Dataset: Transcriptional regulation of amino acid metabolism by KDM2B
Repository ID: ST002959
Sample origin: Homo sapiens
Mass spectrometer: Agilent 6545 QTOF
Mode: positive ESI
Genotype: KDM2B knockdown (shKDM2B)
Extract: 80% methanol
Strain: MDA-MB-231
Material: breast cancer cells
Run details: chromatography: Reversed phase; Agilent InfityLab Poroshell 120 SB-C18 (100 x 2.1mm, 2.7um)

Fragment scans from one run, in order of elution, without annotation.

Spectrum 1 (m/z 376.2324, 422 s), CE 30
peak_mz,abundance
70.2368,1.000
132.6768,0.272
146.5037,0.273
147.6881,0.240
162.3823,0.244
169.0871,0.290
179.2905,0.290

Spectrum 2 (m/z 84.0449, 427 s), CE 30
peak_mz,abundance
55.0552,0.027
56.0503,0.196
71.9525,0.010
84.0454,1.000

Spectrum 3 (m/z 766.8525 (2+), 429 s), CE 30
peak_mz,abundance
133.0617,0.709
173.0552,0.264
183.1120,0.095
186.0883,0.343
215.1025,0.129
217.1365,0.202
229.0951,0.152
232.1286,0.347
288.0808,0.215
401.2249,0.144
472.2222,0.118
472.7287,0.137
558.7559,0.132
573.3152,0.091
586.7757,0.097
601.3029,0.137
650.7866,0.101
686.2984,0.192
716.3461,1.000
717.3425,0.266
757.8293,0.091
829.4147,0.347
830.4304,0.151
914.4066,0.120
944.4581,0.681
945.4388,0.216
946.4598,0.101
1001.4666,0.218
1116.5079,0.446
1117.4924,0.224
1173.5107,0.264
1174.5027,0.090
1273.5637,0.367
1274.5372,0.177
1301.5743,0.560
1302.5945,0.303

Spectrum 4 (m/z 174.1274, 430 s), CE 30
peak_mz,abundance
56.9431,0.034
72.9380,0.285
86.0069,0.021
88.0223,1.000
88.9331,0.027
89.9408,0.043
90.9482,0.095
95.0863,0.022
97.0654,0.020
97.9697,0.069
98.9845,0.028
104.9634,0.032
107.9508,0.021
111.0444,0.022
113.9641,0.535
114.9641,0.025
116.9669,0.038
127.0758,0.024
128.9509,0.020
130.0327,0.861
130.9814,0.054
131.9738,0.095
132.0802,0.040
141.9585,0.249
144.9983,0.024
148.9766,0.033
155.0711,0.021
156.9974,0.030
159.0130,0.563
160.0139,0.170
161.0089,0.080
174.1268,0.802

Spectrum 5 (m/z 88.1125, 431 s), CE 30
peak_mz,abundance
56.0507,0.040
69.0707,0.026
70.0662,1.000
72.0452,0.032
72.9988,0.094

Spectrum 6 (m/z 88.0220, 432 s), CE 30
peak_mz,abundance
56.0502,0.034
60.0818,0.021
68.0504,0.026
69.0707,0.077
70.0662,1.000
72.9988,0.102

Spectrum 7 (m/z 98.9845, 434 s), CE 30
peak_mz,abundance
55.0552,0.011
58.0294,0.006
69.0342,0.009
71.0499,0.020
81.0707,0.010
83.0137,0.014
87.8665,0.006
98.9845,1.000

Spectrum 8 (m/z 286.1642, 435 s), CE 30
peak_mz,abundance
52.8950,0.113
65.8905,0.138
72.0243,0.222
111.0444,0.347
123.0804,0.177
148.0855,0.134
167.1069,0.386
177.0681,1.000
204.0986,0.141

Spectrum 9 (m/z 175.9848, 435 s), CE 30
peak_mz,abundance
74.9384,0.031
84.9604,0.057
86.0069,0.032
88.0221,1.000
89.0254,0.032
114.9570,0.220
115.9643,0.132
116.9728,0.108
117.9800,0.183
130.0325,0.847
131.0362,0.063
132.9671,0.086
134.0970,0.023
143.9589,0.046
161.0090,0.051
161.9711,0.054

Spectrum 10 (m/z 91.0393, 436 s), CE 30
peak_mz,abundance
59.0309,0.250
65.0395,0.065
70.0662,0.080
72.0818,1.000
73.0461,0.090
77.0410,0.135

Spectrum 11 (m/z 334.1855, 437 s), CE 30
peak_mz,abundance
65.9666,0.788
70.0662,0.692
74.0971,0.953
86.0978,0.795
88.0763,0.894
169.0850,1.000
195.0989,0.787
215.1295,0.943

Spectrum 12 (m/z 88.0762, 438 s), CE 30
peak_mz,abundance
56.0502,0.010
68.0504,0.006
69.0707,0.013
70.0662,0.250
72.0452,0.005
72.9987,0.022
88.0763,1.000

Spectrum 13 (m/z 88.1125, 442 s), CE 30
peak_mz,abundance
56.0501,0.038
68.0504,0.029
69.0706,0.035
70.0662,1.000
72.0452,0.029
72.9988,0.116

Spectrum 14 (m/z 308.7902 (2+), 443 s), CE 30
peak_mz,abundance
57.0709,0.031
58.0660,0.811
59.0696,0.031
71.7163,0.031
84.0813,0.025
140.1440,1.000
141.1471,0.095
148.0431,0.094
149.0457,0.069
150.0395,0.039
226.1765,0.025
236.8786,0.060
252.1926,0.052
252.7290,0.064
254.8881,0.066
262.1289,0.024
263.1260,0.021
264.8754,0.035
268.9030,0.022
282.8841,0.022
285.6844,0.020
308.7933,0.052
365.3144,0.273
366.3164,0.053
477.4443,0.148
478.4438,0.034
503.4532,0.026

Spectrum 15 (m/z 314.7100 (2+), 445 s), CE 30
peak_mz,abundance
57.0709,0.044
61.0112,0.024
69.0707,0.079
71.0863,0.036
71.7520,0.025
86.0970,1.000
87.1006,0.053
199.1809,0.096
254.1257,0.032
271.1757,0.027
289.1637,0.092
385.2177,0.042
402.2480,0.326
403.2449,0.049
515.3276,0.360
516.3264,0.092

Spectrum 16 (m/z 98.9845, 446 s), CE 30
peak_mz,abundance
55.0552,0.018
56.0502,0.007
69.0342,0.009
70.0657,0.010
71.0499,0.011
81.0707,0.010
83.0862,0.013
98.9845,1.000

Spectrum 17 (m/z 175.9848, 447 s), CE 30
peak_mz,abundance
74.9383,0.026
84.9605,0.041
86.0068,0.028
88.0221,1.000
89.0255,0.034
90.0182,0.022
114.9570,0.172
115.9642,0.084
116.9730,0.071
117.9800,0.157
130.0326,0.882
131.0360,0.057
132.9670,0.056
143.9590,0.025
161.0088,0.033
161.9707,0.036

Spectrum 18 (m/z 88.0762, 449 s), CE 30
peak_mz,abundance
56.0503,0.011
69.0707,0.015
70.0662,0.258
72.9988,0.023
88.0762,1.000

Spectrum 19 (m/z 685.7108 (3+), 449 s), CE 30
peak_mz,abundance
167.5585,0.103
168.4175,0.099
174.3580,0.113
199.1808,0.109
201.1226,0.123
226.1184,0.148
230.0783,0.152
259.6787,0.105
360.4170,0.110
366.7955,0.090
455.1880,0.292
511.1363,0.115
532.6496,0.113
570.8494,0.259
571.3542,0.169
571.8337,0.168
628.3625,0.139
628.8707,0.142
676.3972,0.137
676.8979,0.126
733.4248,0.194
783.4725,0.133
790.4026,0.140
790.8876,0.143
797.4680,0.393
797.9594,0.319
798.4514,0.185
855.4730,0.224
911.9986,1.000
912.4879,0.912
912.9919,0.376
913.5154,0.280

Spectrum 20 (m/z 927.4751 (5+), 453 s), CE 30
peak_mz,abundance
355.1602,0.204
515.4043,0.150
532.2766,0.146
658.8436,0.484
759.7322,0.205
802.4031,0.247
805.9286,0.161
823.4386,0.162
823.6852,0.252
830.9525,0.229
834.4622,0.161
913.4628,0.251
915.2723,0.247
924.4806,0.390
961.8333,0.240
982.5025,0.179
1025.8909,0.196
1042.5140,0.161
1050.3154,0.166
1059.2830,0.162
1066.5466,0.200
1106.9033,0.188
1171.6063,0.177
1179.5963,0.196
1243.1500,0.177
1286.6632,0.182
1316.6757,1.000
1317.6903,0.818
1318.6780,0.199

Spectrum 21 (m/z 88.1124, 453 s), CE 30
peak_mz,abundance
56.0502,0.034
68.0504,0.026
69.0709,0.040
70.0662,1.000
71.0692,0.021
72.0453,0.043
72.9988,0.114

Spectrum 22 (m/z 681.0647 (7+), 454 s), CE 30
peak_mz,abundance
355.1602,0.151
386.2091,0.164
403.2294,0.166
424.2200,0.148
442.2352,0.299
543.2880,0.243
585.2551,0.541
629.1249,0.260
638.7220,0.169
640.8401,0.205
642.3352,0.169
643.3091,0.203
649.8269,0.147
650.3300,0.295
656.3646,0.305
685.3443,0.226
714.3631,0.374
722.8736,1.000
723.3743,0.703
723.8737,0.183
732.2957,0.264
773.3996,0.213
773.6445,0.170
778.1541,0.195
832.1123,0.202
853.7903,0.183
854.9983,0.191
912.8086,0.264
923.4683,0.160
932.3688,0.195
956.4803,0.206
1042.5140,0.210
1170.6179,0.270
2673.9473,0.168
4575.8267,0.165

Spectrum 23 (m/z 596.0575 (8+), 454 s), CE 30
peak_mz,abundance
360.1186,0.607
368.1919,0.694
384.5086,0.542
403.2294,0.708
442.2263,0.715
442.4028,0.510
528.0277,0.676
585.2551,0.957
638.5231,0.726
641.3174,0.660
656.3646,0.643
705.8918,0.561
722.8772,1.000
912.8086,0.807
4006.5706,0.810
4172.9800,0.818

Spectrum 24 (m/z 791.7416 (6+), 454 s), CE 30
peak_mz,abundance
355.1598,0.331
403.2293,0.322
544.2134,0.258
585.2420,0.262
643.3053,0.374
649.8410,0.302
656.3646,0.249
685.3585,0.293
714.3576,0.422
722.8743,1.000
723.3716,0.737
723.8695,0.361
769.4032,0.326
773.9041,0.488
774.1540,0.287
785.4062,0.280
787.3185,0.247
789.3636,0.397
819.4356,0.273
827.9324,0.327
828.4295,0.400
901.4565,0.289
901.7930,0.299
902.4565,0.314
907.4689,0.422
907.8046,0.342
916.3699,0.443
950.4776,0.267
951.1437,0.252
977.5214,0.281
1003.5081,0.338
1042.5046,0.307
1170.6130,0.282
1239.6138,0.254
1444.7247,0.429
1445.7122,0.269

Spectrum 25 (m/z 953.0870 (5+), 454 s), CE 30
peak_mz,abundance
355.1600,0.233
403.2283,0.285
722.8739,0.321
723.3727,0.264
789.3725,0.222
797.9157,0.196
802.1657,0.215
823.4395,0.193
823.6779,0.282
830.1822,0.194
830.4299,0.261
830.6690,0.317
913.4654,0.204
940.4947,0.204
977.5184,0.203
983.1653,0.199
998.8588,0.251
1003.5114,0.214
1030.8606,0.215
1031.2147,0.304
1036.5361,0.234
1036.8462,0.216
1042.4967,0.262
1098.2911,0.199
1098.5674,0.332
1106.8885,0.429
1107.2494,0.238
1107.5673,0.282
1170.6088,0.335
1281.6321,0.195
1298.6399,0.233
1369.7125,0.300
1370.7163,0.206
1444.7281,1.000
1445.7139,0.644
1446.7537,0.343

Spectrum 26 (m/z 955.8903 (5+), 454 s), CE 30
peak_mz,abundance
355.1601,0.270
357.1794,0.380
403.2292,0.366
585.2505,0.560
602.2827,0.241
722.8771,0.267
723.3738,0.329
789.3917,0.200
819.1746,0.203
825.9318,0.306
826.4272,0.275
946.4870,0.218
949.5045,0.209
949.8931,0.216
950.4799,0.349
976.8603,0.217
977.5266,0.230
1003.5133,0.204
1024.8320,0.186
1030.5188,0.227
1042.5139,0.311
1093.8174,0.208
1094.8475,0.193
1101.5784,0.202
1170.6195,0.401
1171.6061,0.178
1280.6436,0.223
1281.6439,0.235
1298.6526,0.232
1299.6741,0.231
1369.7085,0.215
1370.7186,0.178
1427.6901,0.232
1444.7340,1.000
1445.7241,0.636
1446.7585,0.291

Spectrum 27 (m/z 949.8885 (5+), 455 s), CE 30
peak_mz,abundance
355.1589,0.274
403.2284,0.283
722.8735,0.376
789.3683,0.304
798.4033,0.209
819.4371,0.304
826.4231,0.358
826.6650,0.229
907.4697,0.204
916.3639,0.219
977.5236,0.305
977.8407,0.247
1003.5034,0.257
1025.5115,0.280
1031.5244,0.332
1031.8660,0.301
1042.5049,0.265
1094.3312,0.329
1094.5715,0.331
1094.8120,0.232
1101.2384,0.219
1101.5767,0.354
1101.9159,0.348
1102.2332,0.221
1132.5555,0.211
1170.6154,0.354
1280.6410,0.206
1298.6525,0.218
1351.7134,0.211
1369.7047,0.220
1444.7267,1.000
1445.7131,0.677
1446.7544,0.291
1465.2559,0.220
1465.7932,0.257
1466.2617,0.238

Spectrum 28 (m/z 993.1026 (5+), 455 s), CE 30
peak_mz,abundance
355.1592,0.419
619.3000,0.488
748.3617,0.292
819.4377,0.347
826.4465,0.382
830.9077,0.385
831.4009,0.470
936.4779,0.440
936.9758,0.407
937.4657,0.283
962.5124,0.311
972.5022,0.283
977.5186,0.373
986.5161,0.296
990.1112,0.325
990.5250,0.363
1005.4429,0.621
1025.5161,0.351
1031.5171,0.444
1031.8691,0.331
1101.2316,0.305
1101.5845,0.701
1101.9218,0.451
1118.5555,0.333
1124.5760,0.283
1148.1124,0.349
1148.3385,0.319
1148.5969,0.513
1148.8553,0.696
1303.6827,0.288
1351.6672,0.443
1465.7866,0.469
1466.2671,0.380
1660.8258,1.000
1661.7859,0.625
1662.8051,0.343

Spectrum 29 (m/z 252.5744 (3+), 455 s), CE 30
peak_mz,abundance
57.0709,0.083
58.0660,1.000
59.0691,0.025
98.9845,0.155
140.1441,0.571
141.1470,0.048
197.1175,0.046
228.5469,0.037
308.7934,0.197
309.2931,0.070
365.3144,0.200
366.3164,0.049
477.4446,0.174
478.4438,0.060
503.4532,0.050
504.4510,0.034
543.0361,0.021

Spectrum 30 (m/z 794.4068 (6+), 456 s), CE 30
peak_mz,abundance
355.1601,0.205
403.2293,0.232
532.2765,0.170
585.2427,0.267
643.3090,0.223
649.8425,0.223
656.3644,0.209
685.3612,0.204
714.3481,0.246
722.8734,1.000
723.3719,0.632
723.8638,0.255
749.3919,0.172
760.0698,0.172
761.9016,0.177
762.4005,0.218
773.3984,0.301
777.9070,0.209
785.4101,0.171
789.3703,0.336
803.3308,0.168
827.9355,0.261
828.4320,0.334
885.4752,0.268
906.7961,0.192
912.4685,0.168
912.8012,0.260
913.1486,0.174
913.4627,0.212
956.1436,0.198
956.4801,0.231
1003.5132,0.194
1042.5139,0.217
1170.6178,0.203
1444.7310,0.291
1445.7227,0.248

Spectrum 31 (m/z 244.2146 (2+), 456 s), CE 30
peak_mz,abundance
50.7304,0.030
53.1668,0.030
53.4970,0.032
57.0709,0.045
58.0660,1.000
62.2426,0.027
65.5353,0.030
72.8771,0.036
74.0971,0.075
95.0863,0.040
113.0602,0.034
121.1011,0.100
123.0804,0.125
140.1441,0.547
141.1471,0.062
149.0957,0.077
163.1109,0.035
167.1065,0.218
181.1237,0.051
191.1059,0.040
198.3411,0.030
207.6706,0.441
208.1713,0.114
209.1174,0.099
235.1659,0.046
244.2164,0.409
326.5041,0.035
348.2851,0.395
349.2859,0.094
374.3049,0.239
375.3024,0.040

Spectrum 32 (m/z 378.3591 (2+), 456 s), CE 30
peak_mz,abundance
58.0660,0.897
59.0691,0.022
84.0813,0.025
97.7273,0.025
116.0710,0.025
140.1439,1.000
141.1473,0.065
308.7932,0.023
321.7993,0.033
322.2981,0.037
365.3152,0.099
378.3612,0.151
391.3273,0.039
477.4429,0.049
503.4531,0.022
504.4522,0.301
505.4519,0.059
530.4645,0.024
616.5803,0.359
617.5825,0.106
642.5826,0.049
643.5880,0.036

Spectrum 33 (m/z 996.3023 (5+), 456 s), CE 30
peak_mz,abundance
355.1601,0.583
585.2551,0.379
619.3037,0.532
748.3424,0.446
797.8951,0.447
798.1516,0.402
823.4385,0.513
823.6851,0.727
830.4301,0.376
830.9070,0.846
831.4070,0.701
935.9703,0.537
936.4866,0.773
989.4912,0.377
993.5183,0.849
993.6965,0.442
996.3161,0.419
998.8563,0.417
1005.4458,0.706
1006.4444,0.405
1030.8640,0.533
1031.1780,0.481
1037.2029,0.497
1037.5198,0.517
1042.5140,0.444
1069.5592,0.455
1100.5736,0.493
1106.5890,0.580
1106.9032,0.679
1107.2465,0.986
1107.5671,0.501
1123.5754,0.408
1152.5950,0.794
1153.1146,0.419
1660.7983,1.000
1661.7864,0.571

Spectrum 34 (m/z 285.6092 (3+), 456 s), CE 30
peak_mz,abundance
66.6229,0.030
72.8747,0.031
73.6976,0.031
95.0863,0.036
97.0654,0.044
112.8087,0.032
114.6363,0.031
121.0657,0.032
123.0804,0.035
139.2296,0.032
140.1439,1.000
141.1471,0.080
164.5029,0.040
175.8082,0.033
245.7182,0.046
251.1286,0.050
264.9449,0.036
302.2797,0.114
342.5377,0.036
358.3429,0.121
358.8453,0.096
464.4177,0.335
465.4157,0.090
490.4262,0.074
523.4433,0.042
537.3325,0.036
576.5447,0.127
669.0989,0.042

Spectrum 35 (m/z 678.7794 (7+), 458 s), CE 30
peak_mz,abundance
337.1483,0.157
344.1305,0.190
355.1601,0.167
403.2294,0.225
424.2200,0.212
442.2351,0.238
497.2328,0.150
543.2759,0.153
585.2531,0.587
586.2501,0.159
629.9338,0.165
635.5342,0.149
638.3547,0.188
639.3502,0.156
643.3090,0.189
649.8426,0.341
655.9500,0.186
656.3645,0.186
714.3646,0.422
715.3601,0.147
716.2865,0.237
722.8752,1.000
723.3735,0.868
723.8736,0.178
769.4167,0.149
773.9098,0.165
785.4102,0.181
787.3134,0.156
789.3707,0.255
901.4589,0.189
902.4608,0.190
907.1330,0.177
916.3790,0.384
950.4766,0.162
951.1439,0.158
1003.5134,0.192

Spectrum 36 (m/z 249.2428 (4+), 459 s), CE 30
peak_mz,abundance
73.4445,0.031
78.0892,0.028
95.0863,0.053
95.9094,0.031
97.7273,0.072
119.1691,0.029
124.5675,0.030
127.0759,0.052
140.1440,1.000
141.1470,0.090
150.7620,0.030
161.0967,0.091
165.9917,0.032
173.0811,0.034
176.1182,0.034
202.2855,0.034
204.1373,0.074
245.7182,0.046
255.8558,0.032
302.2797,0.079
302.7838,0.043
351.3006,0.041
358.3429,0.131
358.8453,0.120
372.7366,0.038
396.7278,0.035
464.4175,0.291
465.4157,0.040
490.4365,0.065
576.5447,0.117
577.5439,0.043
603.5608,0.061
809.3685,0.036

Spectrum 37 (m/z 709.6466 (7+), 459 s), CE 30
peak_mz,abundance
585.2551,0.729
663.3739,0.698
714.7435,0.798
773.8894,0.808
819.6865,0.735
826.6978,0.939
878.3229,0.749
918.8281,0.813
1858.9451,0.809
2972.4900,1.000
3174.5281,0.902

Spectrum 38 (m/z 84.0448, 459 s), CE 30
peak_mz,abundance
55.0553,0.039
56.0503,0.203
56.9655,0.006
71.9525,0.006
84.0454,1.000

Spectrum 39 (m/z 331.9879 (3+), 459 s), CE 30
peak_mz,abundance
84.0813,0.020
98.9845,0.089
140.1440,1.000
141.1471,0.096
169.0868,0.030
315.2923,0.031
371.3481,0.021
371.8509,0.131
372.3537,0.052
427.9159,0.156
428.4113,0.064
464.4158,0.037
576.5446,0.023
603.5633,0.180
604.5613,0.067
629.5805,0.031
715.6720,0.208
716.6886,0.103
741.6886,0.048
742.6922,0.047

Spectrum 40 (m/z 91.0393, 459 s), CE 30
peak_mz,abundance
58.0659,0.043
59.0309,0.298
65.0395,0.047
70.0662,0.112
72.0818,1.000
73.0461,0.200
76.0438,0.053
77.0410,0.150
